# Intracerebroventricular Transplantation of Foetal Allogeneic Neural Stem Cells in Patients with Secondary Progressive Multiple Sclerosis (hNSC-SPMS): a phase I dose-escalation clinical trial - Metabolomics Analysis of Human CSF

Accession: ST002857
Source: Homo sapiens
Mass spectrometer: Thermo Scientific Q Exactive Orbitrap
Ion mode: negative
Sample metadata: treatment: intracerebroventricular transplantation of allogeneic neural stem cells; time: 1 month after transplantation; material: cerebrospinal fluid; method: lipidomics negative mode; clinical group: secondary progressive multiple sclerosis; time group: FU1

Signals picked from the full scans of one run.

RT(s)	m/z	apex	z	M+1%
207	449.0985	1.2e4	-	-
207	317.0042	8.7e3	-	-
207	204.0261	2.6e4	-	-
207	188.0099	2.3e4	-	-
207	511.3590	1.6e4	-	-
207	185.0926	1.5e4	-	-
207	821.5687	1.2e4	-	-
207	192.0773	1.1e4	-	-
207	160.0970	9.7e3	-	-
207	270.2160	9.4e3	-	-
207	647.1301	7.7e3	-	-
207	237.9923	3.5e4	-	-
207	381.3741	2.8e4	-	-
207	475.3834	1.4e4	-	-
207	142.0863	9.3e3	-	-
207	281.1512	9.3e3	-	-
207	208.0976	8.0e3	-	-
208	191.9834	3.4e4	-	-
208	364.9886	1.4e4	-	-
208	844.6079	1.3e4	-	-
208	189.1027	1.1e4	-	-
208	226.1197	1.1e4	-	-
208	195.0771	8.8e3	-	-
208	534.4095	1.1e5	1	23
208	127.0865	1.4e4	-	-
208	427.0027	1.2e4	-	-
208	476.9847	9.5e3	-	-
208	596.1023	9.1e3	-	-
208	1026.1640	8.7e3	-	-
209	299.2594	8.8e3	-	-
209	201.0979	8.8e3	-	-
209	267.1356	9.9e3	-	-
210	519.3912	4.4e4	-	-
210	159.0141	2.7e4	-	-
210	966.1977	1.2e4	1	68
210	205.1594	8.1e3	-	-
210	593.3737	4.1e4	1	41
210	222.9769	3.7e4	-	-
210	208.9499	3.1e4	-	-
210	337.2365	2.3e4	-	-
210	510.3643	1.4e4	-	-
210	212.9477	1.2e4	-	-
210	232.9979	1.1e4	-	-
210	422.1911	1.1e4	-	-
210	179.0559	1.1e4	-	-
210	202.1444	9.9e3	-	-
210	285.2712	9.6e3	-	-
210	431.0331	9.4e3	-	-
210	243.0535	9.1e3	-	-
210	214.1084	8.8e3	-	-
211	365.2672	1.8e4	-	-
211	173.1176	1.2e4	-	-
211	527.2560	1.0e4	-	-
211	965.1970	1.0e4	-	-
211	176.9596	9.5e3	-	-
211	719.3445	9.1e3	-	-
211	178.9423	1.1e4	-	-
211	140.0819	9.2e3	-	-
211	205.0005	9.2e3	-	-
211	339.3273	9.0e3	-	-
211	646.1318	8.6e3	-	-
212	395.3897	1.6e4	-	-
213	251.1402	9.3e3	-	-
213	223.3757	2.5e4	-	-
213	241.1559	1.5e4	-	-
213	519.2968	1.1e4	-	-
213	185.0300	9.5e3	-	-
213	222.6835	1.6e4	-	-
213	196.1087	1.0e4	-	-
214	204.1237	9.1e3	-	-
214	547.4226	3.0e4	-	-
214	684.5867	8.8e3	-	-
215	143.9904	1.2e4	-	-
215	192.9945	1.3e4	-	-
215	185.0813	1.1e4	-	-
215	286.2030	9.7e3	-	-
215	229.1444	9.7e3	-	-
215	181.9521	8.9e3	-	-
215	142.0192	8.6e3	-	-
215	237.9503	8.5e3	-	-
215	215.0926	8.4e3	-	-
215	159.1018	8.0e3	-	-
215	242.1399	1.1e4	-	-
215	271.2284	1.1e4	-	-
215	142.0499	1.0e4	-	-
215	377.9672	9.1e3	-	-
216	548.4250	1.4e4	-	-
216	627.5215	1.2e4	-	-
216	265.1560	1.0e4	-	-
216	272.1506	9.9e3	-	-
217	171.0192	1.2e4	-	-
217	162.9645	9.6e3	-	-
217	202.0982	9.4e3	-	-
217	606.4486	8.1e3	-	-
217	235.1451	7.7e3	-	-
217	183.1021	8.8e3	-	-
218	202.1080	1.3e4	-	-
218	330.2918	9.3e3	-	-
218	142.0863	8.8e3	-	-
218	174.0013	2.3e4	-	-
218	485.0039	9.5e3	-	-
218	182.1180	8.4e3	-	-
219	261.1458	1.8e4	-	-
219	148.0506	6.8e3	-	-
219	617.4830	5.6e4	1	53
219	321.0507	1.3e4	-	-
219	200.1733	8.5e3	-	-
219	238.9483	8.2e3	-	-
219	279.2334	7.4e3	-	-
220	779.5176	1.1e4	-	-
220	655.5525	2.7e4	1	41
220	605.4469	1.8e4	-	-
220	145.0860	1.1e4	-	-
220	187.1082	1.1e4	-	-
220	339.3271	8.0e3	-	-
221	192.8559	8.8e3	-	-
221	203.0592	7.7e3	-	-
221	413.2225	9.5e3	-	-
221	214.1083	8.5e3	-	-
221	194.1181	7.5e3	-	-
221	159.1017	9.3e3	-	-
221	441.2538	8.7e3	-	-
221	202.1444	7.7e3	-	-
222	171.0767	1.2e4	-	-
222	259.0675	9.3e3	-	-
222	156.1021	1.5e4	-	-
222	779.5723	1.2e4	-	-
222	205.1594	1.0e4	-	-
222	184.1337	9.4e3	-	-
222	572.1124	9.4e3	-	-
222	606.4490	9.3e3	-	-
222	205.0004	8.5e3	-	-
223	189.9790	4.5e4	-	-
223	782.5472	1.5e4	-	-
223	846.6397	1.3e4	-	-
223	272.1508	7.9e3	-	-
223	302.1976	7.5e3	-	-
223	200.0925	7.0e3	-	-
223	701.5417	6.1e4	1	57
223	647.1293	1.1e4	-	-
223	205.0978	1.0e4	-	-
223	242.1398	1.0e4	-	-
223	152.0819	1.0e4	-	-
223	173.0813	9.5e3	-	-
223	171.0657	8.3e3	-	-
223	762.5639	4.4e4	-	-
223	223.3756	1.7e4	-	-
223	573.1097	1.3e4	-	-
223	783.5489	1.3e4	-	-
223	473.2187	9.9e3	-	-
223	161.0711	8.4e3	-	-
223	649.0100	7.9e3	-	-
223	164.9630	7.1e3	-	-
224	705.5721	3.8e4	1	39
224	683.5841	2.8e4	-	-
224	673.5634	1.4e4	1	61
224	220.1091	9.7e3	-	-
224	392.0743	6.7e3	-	-
224	232.9978	7.9e3	-	-
225	678.5536	4.2e4	-	-
225	679.5482	3.9e4	1	44
225	703.5431	1.3e4	-	-
225	510.3647	1.0e4	-	-
225	285.2711	7.9e3	-	-
225	270.2160	7.6e3	-	-
225	642.5759	8.9e4	1	31
225	704.5691	6.8e4	-	-
225	687.5795	6.4e4	1	66
225	195.0771	9.9e3	-	-
225	747.5456	8.9e3	-	-
225	196.1086	8.1e3	-	-
226	704.5986	3.1e4	-	-
226	191.0821	7.8e3	-	-
226	300.0443	7.5e3	-	-
226	185.0300	7.4e3	-	-
226	391.3063	8.2e3	-	-
226	160.0606	7.9e3	-	-
227	761.5614	9.4e4	-	-
227	677.5507	7.9e4	-	-
227	689.5799	2.0e4	-	-
227	845.6373	1.6e4	-	-
227	644.5763	8.5e3	-	-
227	233.1546	8.3e3	-	-
227	237.9503	7.0e3	-	-
227	223.3757	1.2e4	-	-
227	723.5638	1.1e4	-	-
227	413.2224	9.6e3	-	-
227	289.0325	7.3e3	-	-
228	443.2428	9.0e3	-	-
228	906.6611	8.8e3	-	-
228	271.2284	8.7e3	-	-
228	215.0925	7.0e3	-	-
229	763.5637	2.0e4	-	-
229	183.1020	1.1e4	-	-
229	478.2170	9.1e3	-	-
229	321.0505	9.1e3	-	-
229	554.3468	8.3e3	-	-
229	192.0773	7.3e3	-	-
229	292.0619	7.1e3	-	-
229	764.5359	1.1e4	-	-
229	187.1334	9.6e3	-	-
229	454.1724	8.2e3	-	-
230	715.6109	1.0e5	-	-
230	222.9885	1.3e4	-	-
230	226.1082	7.6e3	-	-
230	1028.8982	9.2e3	-	-
231	717.6149	2.0e4	-	-
231	241.1194	1.2e4	-	-
231	191.0820	8.5e3	-	-
231	391.1921	1.0e4	-	-
231	1016.8549	1.0e4	-	-
231	229.1443	8.3e3	-	-
231	360.9772	8.1e3	-	-
231	245.9839	7.9e3	-	-
231	849.6694	1.3e4	-	-
231	1097.9559	1.0e4	-	-
231	135.0552	9.5e3	-	-
231	596.1022	8.3e3	-	-
231	646.1317	7.9e3	-	-
232	716.6137	6.4e4	-	-
232	572.1127	1.0e4	-	-
232	307.1947	9.9e3	-	-
232	311.0997	9.3e3	-	-
232	175.0968	7.6e3	-	-
232	301.0242	7.5e3	-	-
232	179.0559	7.3e3	-	-
233	821.6481	1.4e4	-	-
233	266.1515	1.3e4	-	-
233	131.0702	1.1e4	-	-
233	285.2711	8.4e3	-	-
233	848.6675	2.1e4	-	-
233	205.1593	9.3e3	-	-
233	367.3586	8.9e3	-	-
233	292.0257	8.6e3	-	-
233	300.0443	8.2e3	-	-
233	191.8576	7.2e3	-	-
234	773.6348	2.2e4	-	-
234	159.1017	8.7e3	-	-
234	271.2283	8.4e3	-	-
234	171.0657	8.3e3	-	-
234	185.0300	7.5e3	-	-
234	228.1110	9.8e3	-	-
234	282.2524	7.1e3	-	-
235	320.9976	9.9e3	-	-
235	905.6590	1.3e4	-	-
235	125.0708	8.9e3	-	-
235	292.0619	8.3e3	-	-
235	240.1606	8.0e3	-	-
236	371.1570	9.7e3	-	-
236	227.9731	8.6e3	-	-
236	339.3272	7.9e3	-	-
236	237.9503	7.4e3	-	-
236	161.0447	6.9e3	-	-
236	788.6738	1.4e4	-	-
236	822.6501	9.3e3	-	-
236	202.0982	7.1e3	-	-
237	774.6373	1.9e4	-	-
237	929.7680	8.7e3	-	-
237	481.3027	8.4e3	-	-
237	204.1237	8.0e3	-	-
237	229.1443	7.8e3	-	-
237	859.7081	2.1e4	-	-
237	245.1508	7.8e3	-	-
237	249.1709	7.4e3	-	-
238	223.3760	1.6e4	-	-
238	282.2522	9.3e3	-	-
238	743.3810	7.4e3	-	-
238	196.1086	7.4e3	-	-
239	284.1620	1.0e4	-	-
239	214.1083	8.2e3	-	-
239	147.0554	7.3e3	-	-
239	173.0924	2.3e4	-	-
239	198.1243	1.1e4	-	-
239	633.0359	8.2e3	-	-
239	160.0970	7.4e3	-	-
239	139.0502	6.7e3	-	-
239	205.0979	6.6e3	-	-
239	144.0656	3.2e4	-	-
239	860.7107	1.7e4	-	-
239	159.0767	1.6e4	-	-
239	222.9884	1.2e4	-	-
239	206.0932	1.1e4	-	-
239	126.0548	1.1e4	-	-
239	148.0506	9.9e3	-	-
239	302.1976	9.7e3	-	-
239	279.1638	9.1e3	-	-
239	164.9630	8.8e3	-	-
239	524.0814	8.6e3	-	-
240	261.0295	1.1e4	-	-
240	187.1334	7.6e3	-	-
240	191.8573	7.2e3	-	-
240	289.0327	9.4e3	-	-
240	192.8558	8.5e3	-	-
240	243.1796	8.5e3	-	-
240	242.1398	8.1e3	-	-
240	239.1588	6.1e3	-	-
241	202.0982	8.1e3	-	-
241	373.0638	8.0e3	-	-
241	191.0821	7.7e3	-	-
242	702.3373	9.6e3	-	-
242	173.0813	9.1e3	-	-
242	234.1248	8.3e3	-	-
242	143.0815	7.9e3	-	-
242	188.0824	7.5e3	-	-
242	177.0662	1.0e4	-	-
243	223.1086	8.9e3	-	-
243	227.9731	8.5e3	-	-
243	262.1564	7.6e3	-	-
243	649.0102	1.0e4	-	-
243	1073.8470	8.9e3	-	-
243	379.0043	9.1e3	-	-
243	720.3475	7.2e3	-	-
244	395.0693	9.3e3	-	-
244	175.1333	8.8e3	-	-
244	306.2010	9.6e3	-	-
244	203.0591	9.3e3	-	-
244	135.0552	8.6e3	-	-
244	321.0506	7.7e3	-	-
244	215.1287	7.4e3	-	-
245	290.9693	1.1e4	-	-
245	357.0145	8.6e3	-	-
245	140.0818	8.3e3	-	-
245	449.2949	6.4e3	-	-
245	233.1546	7.6e3	-	-
245	220.1091	6.5e3	-	-
245	148.0506	6.4e3	-	-
246	481.3022	9.4e3	-	-
246	195.0771	8.3e3	-	-
246	520.3915	7.2e3	-	-
246	365.1646	1.7e4	-	-
246	300.0442	8.0e3	-	-
246	156.9801	8.2e3	-	-
246	253.1559	7.6e3	-	-
247	441.2535	1.1e4	-	-
247	391.1921	1.1e4	-	-
247	394.9818	1.1e4	-	-
247	554.3470	9.0e3	-	-
247	229.1443	8.9e3	-	-
247	472.3027	8.5e3	-	-
247	160.0607	7.4e3	-	-
248	301.0245	7.7e3	-	-
248	184.1337	7.5e3	-	-
248	205.1593	8.2e3	-	-
249	475.3834	8.5e3	-	-
249	128.0341	8.2e3	-	-
249	202.0982	7.7e3	-	-
249	245.9839	7.0e3	-	-
249	271.9409	6.7e3	-	-
249	172.9934	9.1e3	-	-
249	185.0300	7.5e3	-	-
249	232.9977	7.5e3	-	-
249	223.1198	7.2e3	-	-
249	175.0969	7.0e3	-	-
249	473.2185	6.6e3	-	-
249	226.1083	9.5e3	-	-
249	279.1638	7.6e3	-	-
249	490.2539	7.1e3	-	-
250	188.0045	6.8e3	-	-
250	191.0821	9.0e3	-	-
250	164.9629	8.3e3	-	-
250	242.1399	8.0e3	-	-
250	169.0862	8.0e3	-	-
250	414.1593	8.0e3	-	-
250	340.2036	7.7e3	-	-
251	389.2911	1.2e4	-	-
251	245.1508	9.4e3	-	-
251	524.0812	9.0e3	-	-
251	272.1508	8.2e3	-	-
251	204.1236	7.8e3	-	-
251	187.1333	8.3e3	-	-
252	195.0771	8.6e3	-	-
252	160.0606	7.6e3	-	-
252	182.0928	9.1e3	-	-
252	205.0979	8.0e3	-	-
252	135.0552	7.5e3	-	-
252	182.1179	7.3e3	-	-
253	232.9648	2.1e4	-	-
253	306.2003	8.4e3	-	-
253	702.3370	8.4e3	-	-
253	497.1679	8.1e3	-	-
253	199.0973	6.4e3	-	-
253	673.0989	8.0e3	-	-
253	177.0663	7.8e3	-	-
253	207.0106	1.6e4	-	-
253	534.3547	1.1e4	-	-
253	1098.9586	9.7e3	-	-
253	262.1563	8.0e3	-	-
254	267.1718	8.9e3	-	-
254	142.0862	7.2e3	-	-
254	217.1191	1.7e4	-	-
254	215.0926	9.6e3	-	-
254	145.0860	9.2e3	-	-
254	160.0970	9.0e3	-	-
254	285.2711	8.7e3	-	-
255	185.0813	9.9e3	-	-
255	200.1733	8.1e3	-	-
255	161.0711	8.8e3	-	-
255	139.0502	6.5e3	-	-
256	195.9691	1.2e4	-	-
256	481.3025	1.0e4	-	-
